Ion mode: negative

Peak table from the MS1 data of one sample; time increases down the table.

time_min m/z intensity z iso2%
12.72 240.857 2.4e1 - -
12.72 768.541 8.1e0 - -
12.72 324.742 8.1e0 - -
12.72 118.890 7.1e0 - -
12.72 399.788 5.8e0 - -
12.74 322.738 1.3e1 - -
12.74 420.770 9.1e0 - -
12.75 429.783 2.2e1 - -
12.75 143.893 1.8e1 - -
12.75 358.741 1.2e1 - -
12.75 366.770 7.1e0 - -
12.75 876.459 5.5e0 - -
12.79 101.936 1.3e1 - -
12.79 113.920 1.0e1 - -
12.80 495.013 8.1e0 - -
12.80 487.254 4.1e0 - -
12.82 144.888 2.5e1 - -
12.82 118.921 2.3e1 - -
12.82 184.881 1.5e1 - -
12.82 216.831 9.9e0 - -
12.82 533.695 9.1e0 - -
12.84 245.802 9.2e0 - -
12.84 178.844 9.1e0 - -
12.84 123.964 9.1e0 - -
12.86 102.958 1.8e1 - -
12.87 174.887 1.8e1 - -
12.87 256.826 1.7e1 - -
12.87 160.927 1.2e1 - -
12.87 420.776 9.1e0 - -
12.89 148.894 1.7e1 - -
12.89 418.775 1.6e1 - -
12.89 493.709 6.8e0 - -
12.91 568.679 9.5e0 - -
12.91 308.769 9.1e0 - -
12.91 218.814 4.1e0 - -
12.92 104.924 1.4e1 - -
12.92 163.884 1.0e1 - -
12.92 126.899 1.0e1 - -
12.94 270.853 2.1e1 - -
12.94 245.849 6.1e0 - -
12.96 246.850 1.5e1 - -
12.96 239.858 1.1e1 - -
12.96 238.862 1.1e1 - -
12.96 192.882 9.1e0 - -
12.96 101.930 8.1e0 - -
12.96 252.842 6.1e0 - -
12.98 102.961 1.3e1 - -
12.98 430.790 1.0e1 - -
12.98 189.847 1.0e1 - -
12.98 784.468 7.1e0 - -
12.99 533.681 7.1e0 - -
13.01 270.775 5.1e0 - -
13.01 487.719 5.1e0 - -
13.03 204.881 2.2e1 - -
13.03 176.849 1.8e1 - -
13.03 144.914 1.4e1 - -
13.03 495.694 6.1e0 - -
13.03 718.580 5.1e0 - -
13.04 457.774 1.9e1 - -
13.04 246.842 1.9e1 - -
13.04 593.143 1.8e1 - -
13.04 134.886 1.2e1 - -
13.04 243.844 1.1e1 - -
13.04 834.534 5.1e0 - -
13.06 496.709 1.4e1 - -
13.06 672.612 6.1e0 - -
13.06 445.694 4.1e0 - -
13.08 206.874 1.1e1 - -
13.08 713.150 9.1e0 - -
13.08 319.739 8.1e0 - -
13.09 145.894 1.2e1 - -
13.09 538.685 8.1e0 - -
13.11 146.917 1.9e1 - -
13.11 531.708 1.7e1 - -
13.11 564.696 1.4e1 - -
13.11 118.891 8.1e0 - -
13.13 144.885 2.9e1 - -
13.13 342.836 2.5e1 - -
13.13 308.780 8.7e0 - -
13.15 420.776 9.1e0 - -
13.15 166.889 8.3e0 - -
13.15 124.961 8.0e0 - -
13.15 530.681 7.4e0 - -
13.15 113.923 7.1e0 - -
13.16 190.880 1.7e1 - -
13.16 101.930 1.3e1 - -
13.16 184.892 1.2e1 - -
13.16 192.883 1.0e1 - -
13.16 187.886 7.1e0 - -
13.16 305.772 6.1e0 - -
13.16 688.550 6.1e0 - -
13.18 518.942 2.5e1 - -
13.18 238.860 1.8e1 - -
13.21 240.855 2.5e1 - -
13.21 176.853 2.5e1 - -
13.21 163.882 8.1e0 - -
13.21 125.925 8.1e0 - -
13.23 429.783 2.1e1 - -
13.23 304.777 1.0e1 - -
13.23 323.832 9.7e0 - -
13.23 297.230 7.8e0 - -
13.25 833.474 9.1e0 - -
13.25 160.933 8.1e0 - -
13.25 766.549 7.1e0 - -
13.25 293.171 6.1e0 - -
13.26 529.692 1.5e1 - -
13.26 486.259 1.1e1 - -
13.26 316.853 1.0e1 - -
13.28 204.885 1.8e1 - -
13.28 302.778 8.1e0 - -
13.28 536.717 6.7e0 - -
13.33 430.783 1.1e1 - -
13.33 307.770 5.1e0 - -
13.35 146.890 2.0e1 - -
13.35 136.886 1.5e1 - -
13.35 102.958 1.4e1 - -
13.35 204.879 1.4e1 - -
13.35 184.888 1.2e1 - -
13.37 198.890 2.3e1 - -
13.38 418.775 1.8e1 - -
13.38 270.852 1.7e1 - -
13.38 498.732 9.1e0 - -
13.42 142.885 2.1e1 - -
13.42 144.919 1.6e1 - -
13.42 101.924 6.1e0 - -
13.43 146.894 2.0e1 - -
13.43 144.883 1.9e1 - -
13.43 158.934 1.0e1 - -
13.43 113.921 8.7e0 - -
13.43 101.214 6.1e0 - -
13.45 490.772 1.2e1 - -
13.45 259.812 1.1e1 - -
13.47 174.893 1.2e1 - -
13.47 129.924 9.1e0 - -
13.47 175.855 7.1e0 - -
13.47 560.663 7.1e0 - -
13.49 117.925 2.4e1 - -
13.49 137.002 1.9e1 - -
13.49 554.650 7.1e0 - -
13.50 112.980 1.9e1 - -
13.50 457.787 8.7e0 - -
13.50 348.817 8.1e0 - -
13.50 237.856 7.1e0 - -
13.52 198.887 2.2e1 - -
13.52 242.894 1.1e1 - -
13.52 410.750 5.1e0 - -
13.54 344.841 3.0e1 - -
13.54 311.162 2.6e1 - -
13.54 744.460 2.0e1 - -
13.54 176.854 1.9e1 - -
13.54 143.894 1.7e1 - -
13.54 833.476 9.1e0 - -
13.54 306.763 8.1e0 - -
13.55 118.919 1.7e1 - -
13.55 114.929 8.1e0 - -
13.55 178.939 8.1e0 - -
13.57 101.931 1.4e1 - -
13.57 243.852 1.3e1 - -
13.57 136.884 1.1e1 - -
13.57 134.890 1.1e1 - -
13.59 102.961 1.8e1 - -
13.59 146.918 1.6e1 - -
13.60 340.844 2.6e1 - -
13.60 490.763 1.5e1 - -
13.60 124.965 5.1e0 - -
13.62 244.851 1.7e1 - -
13.62 264.897 1.1e1 - -
13.62 199.844 1.0e1 - -
13.64 342.839 2.2e1 - -
13.64 112.982 2.1e1 - -
13.64 142.884 1.8e1 - -
13.64 145.891 1.5e1 - -
13.64 158.925 1.2e1 - -
13.66 118.921 2.0e1 - -
13.66 574.666 6.1e0 - -
13.67 593.140 2.1e1 - -
13.67 144.916 1.7e1 - -
13.67 270.860 1.2e1 - -
13.67 178.875 1.1e1 - -
13.67 314.848 1.0e1 - -
13.67 529.699 1.0e1 - -
13.67 250.853 7.7e0 - -
13.67 475.796 6.1e0 - -
13.69 429.792 1.8e1 - -
13.69 180.937 1.5e1 - -
13.69 167.967 1.0e1 - -
13.69 182.929 8.1e0 - -
13.71 300.794 1.1e1 - -
13.71 506.669 1.0e1 - -
13.71 254.836 9.1e0 - -
13.72 486.260 1.2e1 - -
13.72 566.691 1.0e1 - -
13.72 189.843 5.6e0 - -
13.74 101.963 2.1e1 - -
13.74 353.189 9.1e0 - -
13.76 258.806 9.8e0 - -
13.77 143.889 2.2e1 - -
13.77 145.892 1.4e1 - -
13.79 239.859 1.3e1 - -
13.79 300.861 6.1e0 - -
